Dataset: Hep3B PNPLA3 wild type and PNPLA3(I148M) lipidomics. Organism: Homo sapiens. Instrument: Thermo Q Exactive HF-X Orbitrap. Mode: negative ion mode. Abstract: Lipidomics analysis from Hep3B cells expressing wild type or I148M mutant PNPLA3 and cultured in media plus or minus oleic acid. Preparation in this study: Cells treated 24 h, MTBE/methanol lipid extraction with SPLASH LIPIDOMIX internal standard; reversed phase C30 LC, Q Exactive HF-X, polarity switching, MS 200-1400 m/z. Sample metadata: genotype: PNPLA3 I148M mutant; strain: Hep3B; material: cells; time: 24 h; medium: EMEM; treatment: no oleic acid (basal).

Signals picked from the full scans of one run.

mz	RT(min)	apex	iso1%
865.039	15.76	8.3e4	-
943.711	15.76	7.9e4	-
829.592	15.76	6.8e4	-
1009.625	15.76	6.2e4	100
727.599	15.76	5.7e4	-
773.636	15.76	4.0e4	-
987.634	15.77	3.1e5	54
792.614	15.77	2.9e5	-
811.582	15.77	1.3e5	60
858.581	15.77	9.4e4	-
236.105	15.77	7.9e4	-
702.588	15.77	7.2e4	-
313.238	15.77	4.6e4	-
769.571	15.79	2.0e5	-
481.332	15.79	1.4e5	-
778.638	15.79	1.3e5	-
857.226	15.79	8.2e4	-
1130.629	15.79	8.1e4	-
1738.337	15.79	7.0e4	137
983.616	15.79	5.7e4	-
227.092	15.79	4.4e4	-
214.670	15.79	4.3e4	-
1055.620	15.81	1.9e5	46
1123.608	15.81	1.1e5	52
942.644	15.81	1.0e5	-
983.841	15.81	8.7e4	78
858.149	15.81	8.6e4	-
848.651	15.81	8.2e4	77
915.635	15.81	7.8e4	-
850.406	15.81	7.4e4	-
1197.612	15.81	6.6e4	-
1293.840	15.81	6.2e4	-
1062.642	15.82	1.5e5	-
960.671	15.82	1.0e5	-
297.162	15.82	6.3e4	-
840.618	15.82	4.7e4	-
840.574	15.84	2.9e5	50
857.752	15.84	1.4e5	-
971.656	15.84	1.3e5	-
908.563	15.84	8.4e4	-
910.694	15.84	5.9e4	-
824.661	15.84	5.6e4	-
685.506	15.84	5.5e4	-
817.584	15.84	4.5e4	-
701.508	15.84	3.9e4	-
747.616	15.85	2.3e5	-
870.668	15.85	2.2e5	55
1353.859	15.85	7.8e4	70
841.626	15.85	6.0e4	-
1007.899	15.85	5.9e4	-
826.562	15.85	4.4e4	-
426.404	15.85	4.0e4	-
541.484	15.85	3.9e4	-
1399.867	15.87	2.2e5	85
866.590	15.87	1.6e5	-
743.596	15.87	1.0e5	-
1190.770	15.87	7.7e4	-
693.617	15.87	5.5e4	-
243.160	15.87	4.4e4	-
760.514	15.87	4.2e4	-
658.478	15.87	4.1e4	-
1409.888	15.88	3.4e5	85
681.579	15.88	2.9e5	35
691.568	15.88	1.7e5	44
738.587	15.88	1.4e5	54
1234.765	15.88	1.0e5	71
670.599	15.88	9.9e4	-
367.264	15.88	9.7e4	-
914.590	15.88	8.1e4	-
1477.876	15.88	6.2e4	-
750.626	15.88	6.2e4	-
525.490	15.88	4.4e4	-
654.560	15.90	3.6e5	46
746.571	15.90	2.8e5	50
779.567	15.90	9.4e4	-
665.625	15.90	5.2e4	-
900.599	15.90	3.9e4	-
782.653	15.91	3.3e5	41
818.629	15.91	3.0e5	47
203.060	15.91	1.1e5	-
964.631	15.91	1.0e5	58
855.664	15.91	5.7e4	-
943.646	15.91	4.9e4	-
1198.804	15.93	1.0e5	67
1189.767	15.93	7.4e4	-
678.604	15.93	7.4e4	-
880.687	15.93	5.4e4	60
267.010	15.93	4.3e4	-
657.475	15.96	9.7e4	44
868.645	15.97	2.1e5	-
870.621	15.97	1.9e5	-
955.644	15.97	4.7e4	-
916.603	15.99	1.7e5	64
984.592	15.99	5.5e4	-
1644.335	15.99	5.3e4	84
822.637	15.99	4.8e4	-
761.640	16.00	4.4e4	-
771.637	16.02	3.5e5	45
967.635	16.02	2.2e5	54
248.973	16.02	1.6e5	-
649.514	16.02	1.3e5	-
869.647	16.02	1.2e5	-
214.356	16.02	8.6e4	-
1103.610	16.02	5.4e4	-
803.564	16.02	4.8e4	-
742.575	16.02	4.6e4	-
842.631	16.02	4.0e4	-
874.632	16.03	2.5e5	67
894.661	16.03	1.9e5	-
244.985	16.03	1.4e5	-
1035.622	16.03	1.1e5	58
871.626	16.03	1.1e5	-
961.619	16.03	9.8e4	63
1171.597	16.03	4.5e4	-
810.601	16.03	4.2e4	-
996.613	16.03	3.9e4	-
883.692	16.04	2.9e5	63
708.577	16.04	1.1e5	56
1029.605	16.04	6.1e4	-
934.577	16.04	4.9e4	-
780.593	16.04	4.3e4	-
951.675	16.04	4.2e4	-
928.627	16.06	1.3e5	51
640.589	16.06	1.2e5	49
954.642	16.06	9.3e4	-
821.632	16.06	6.5e4	-
859.631	16.06	5.2e4	-
1277.845	16.06	5.0e4	-
207.931	16.06	4.1e4	-
778.617	16.07	2.6e5	54
710.628	16.07	2.2e5	38
895.664	16.07	1.0e5	-
945.640	16.07	7.0e4	-
783.615	16.07	3.9e4	-
229.144	16.07	3.9e4	-
773.644	16.09	8.7e4	-
867.594	16.09	7.9e4	-
1097.592	16.09	5.1e4	-
969.642	16.09	4.7e4	-
791.612	16.09	4.1e4	-
918.623	16.10	1.6e5	59
1278.849	16.10	5.1e4	-
771.577	16.10	4.2e4	-
936.672	16.12	2.4e5	-
692.620	16.12	1.3e5	32
938.678	16.12	6.3e4	-
786.602	16.12	6.1e4	-
695.595	16.13	1.5e5	47
760.608	16.13	1.1e5	-
1060.752	16.13	6.3e4	64
1055.732	16.13	4.5e4	-
530.310	16.13	4.2e4	-
1451.860	16.15	3.3e5	84
668.576	16.15	2.2e5	52
632.599	16.15	2.1e5	52
1337.866	16.15	9.8e4	75
1004.726	16.15	8.2e4	62
1519.847	16.15	4.8e4	95
1374.846	16.15	4.2e4	-
1537.350	16.15	4.2e4	116
1469.363	16.15	4.2e4	137
792.584	16.16	1.8e5	57
937.675	16.16	1.7e5	-
662.610	16.16	1.3e5	36
958.577	16.16	1.0e5	50
223.028	16.16	4.5e4	-
861.596	16.16	4.3e4	-
769.624	16.16	4.2e4	-
271.228	16.16	4.0e4	-
751.568	16.16	4.0e4	-
215.129	16.16	3.9e4	-
828.575	16.16	3.9e4	-
890.589	16.18	2.9e5	49
708.615	16.18	2.8e5	46
1264.775	16.18	1.1e5	94
1150.782	16.18	9.0e4	93
902.610	16.18	5.9e4	50
713.537	16.18	5.4e4	-
831.589	16.18	5.3e4	-
808.668	16.19	1.1e5	56
952.560	16.19	4.1e4	-
845.651	16.19	3.9e4	-
1026.565	16.19	3.9e4	-
660.594	16.21	7.3e4	-
812.662	16.21	4.5e4	-
1274.796	16.22	1.0e5	71
752.603	16.22	9.6e4	47
1510.935	16.22	8.4e4	119
710.652	16.24	5.2e4	-
764.603	16.25	3.0e5	50
696.616	16.25	1.5e5	48
684.615	16.25	7.8e4	-
838.634	16.25	4.4e4	-
778.639	16.27	7.5e4	-
1307.858	16.30	1.9e5	79
1056.626	16.30	4.8e4	-
1061.638	16.31	1.2e5	-
941.638	16.31	5.8e4	73
359.071	16.31	4.9e4	-
1063.649	16.31	4.4e4	-
